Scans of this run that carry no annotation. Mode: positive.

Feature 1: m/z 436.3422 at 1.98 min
strong (>30%): 149.0253
medium (5-30%): 150.0287 167.0362
weak (<5%): 89.9945 95.9510 122.9143 134.8984 167.0227 211.9714

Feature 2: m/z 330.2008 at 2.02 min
strong (>30%): 124.0872 149.0596 207.1241
medium (5-30%): 105.0347 165.1136 208.1294 308.9071
weak (<5%): 83.0615 166.0990 267.1621

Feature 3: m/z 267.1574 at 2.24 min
strong (>30%): 267.1606
medium (5-30%): 89.0608 95.0868 99.0452 121.1023 125.0605 136.0629 167.1078 209.1184 220.9080

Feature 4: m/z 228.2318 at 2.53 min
strong (>30%): 228.2320
weak (<5%): 81.9557 84.9610 109.1022 128.9516 137.0974 163.9417 181.9529 200.9204 218.9304

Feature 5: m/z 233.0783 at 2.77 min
strong (>30%): 99.9874 117.9980 206.9786 233.0778
medium (5-30%): 84.9611 88.0226 158.9296 188.9711 210.9518 229.9979

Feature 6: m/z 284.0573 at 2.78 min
strong (>30%): 261.0417
medium (5-30%): 89.0611 187.0080 225.0232 243.0354 245.0731 262.0495
weak (<5%): 133.0870 263.0826 279.0564

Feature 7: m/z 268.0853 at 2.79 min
strong (>30%): 227.0589 245.0695 263.0800
medium (5-30%): 105.0352 171.0350 228.0662 246.0733 264.0876
weak (<5%): 209.1199 245.0457

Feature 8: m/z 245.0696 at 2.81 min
strong (>30%): 124.0871 245.0734
medium (5-30%): 227.0586

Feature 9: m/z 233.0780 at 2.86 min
strong (>30%): 99.9873 117.9977 233.0779
medium (5-30%): 84.9607 88.0225 136.0092 188.9701 204.9350 206.9813 211.9866

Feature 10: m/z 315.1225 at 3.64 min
strong (>30%): 149.0597
medium (5-30%): 105.0350 150.0652

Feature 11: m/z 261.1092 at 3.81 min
strong (>30%): 90.9781 149.0250 214.2166 261.1081
medium (5-30%): 84.9605 116.0540 131.0875 235.2753 237.9121

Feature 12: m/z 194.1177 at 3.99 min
strong (>30%): 135.0460 194.1208
medium (5-30%): 89.0613 107.0508 113.9657
weak (<5%): 93.0716 107.0874 131.9763 133.0879 136.0495

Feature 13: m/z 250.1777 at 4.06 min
strong (>30%): 250.1771
medium (5-30%): 109.0658 151.1132 175.1126 226.9563 228.9162
weak (<5%): 190.1007

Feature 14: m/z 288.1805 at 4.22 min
strong (>30%): 90.9771 166.0995
medium (5-30%): 124.0882 158.9657 165.1143 179.8349 220.9380 237.9111

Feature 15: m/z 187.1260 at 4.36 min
strong (>30%): 84.9611 88.0230 148.0869 187.1293
medium (5-30%): 83.0870 107.0621 123.0822 123.9468 163.9403 181.9537

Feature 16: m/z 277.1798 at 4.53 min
strong (>30%): 149.0234 235.1727
medium (5-30%): 80.9491 81.0711 95.0866 121.0657 149.1142 213.9250 219.0591 236.1758

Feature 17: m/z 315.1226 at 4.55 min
strong (>30%): 149.0597
medium (5-30%): 105.0350 150.0652
weak (<5%): 106.0379

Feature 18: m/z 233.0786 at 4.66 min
strong (>30%): 88.0229 99.9875 117.9978 206.9818 233.0784
medium (5-30%): 76.9721 174.1298 188.9711 211.9863 229.9967

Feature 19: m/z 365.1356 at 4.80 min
strong (>30%): 365.1351
medium (5-30%): 102.8587 106.0974 206.9298 224.9409 286.9993 319.1915

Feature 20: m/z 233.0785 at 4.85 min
strong (>30%): 99.9874 117.9992 233.0781
medium (5-30%): 88.0229 136.0097 151.8479 188.9694 206.9816 211.9864 217.1249

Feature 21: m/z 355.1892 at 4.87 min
strong (>30%): 299.1275 355.1890
medium (5-30%): 90.9779 164.0849 191.1094 220.9375 281.1210 285.1159 300.1363 308.9057

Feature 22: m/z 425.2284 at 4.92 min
strong (>30%): 425.2290
medium (5-30%): 90.9781 99.9470 220.9370 288.9262

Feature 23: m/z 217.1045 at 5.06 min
strong (>30%): 217.1044
medium (5-30%): 80.9491 172.9548
weak (<5%): 82.9457 83.0871 125.0976 157.0276 159.0821 173.1339 188.9578

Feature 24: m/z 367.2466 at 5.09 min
strong (>30%): 321.2409 367.2445
medium (5-30%): 95.0871 98.9856 187.0383 322.2480
weak (<5%): 107.0870 134.9802 147.9142 193.1243

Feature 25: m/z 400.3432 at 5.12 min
strong (>30%): 172.1330 284.2581 400.3415
medium (5-30%): 111.0452 129.0560 173.1389 201.1147 285.2614
weak (<5%): 116.0717 355.1913

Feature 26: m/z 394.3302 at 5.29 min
strong (>30%): 394.3283
medium (5-30%): 89.0612
weak (<5%): 149.0253 150.0286 184.1404 215.0181 226.1358 287.2044 348.2658 349.2385

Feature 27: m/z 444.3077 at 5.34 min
strong (>30%): 101.0964 199.0728 299.1614 399.2504
medium (5-30%): 83.0869 98.9852 143.0117 299.1303 300.1708 400.2613

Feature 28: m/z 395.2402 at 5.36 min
strong (>30%): 349.2343 395.2399
medium (5-30%): 303.2290 350.2383
weak (<5%): 304.2342 349.1951 351.2458 379.3178

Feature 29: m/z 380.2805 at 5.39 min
strong (>30%): 89.0608 95.0869 135.0820 145.0444 207.0545 207.7923 215.1243 241.2816 289.2202

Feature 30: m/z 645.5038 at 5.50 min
strong (>30%): 345.2373
medium (5-30%): 89.0602 90.9772 299.1957 343.2234 344.2243 345.2022 346.2407
weak (<5%): 133.0877 346.2062

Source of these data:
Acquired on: Q Exactive
Run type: blank
Study: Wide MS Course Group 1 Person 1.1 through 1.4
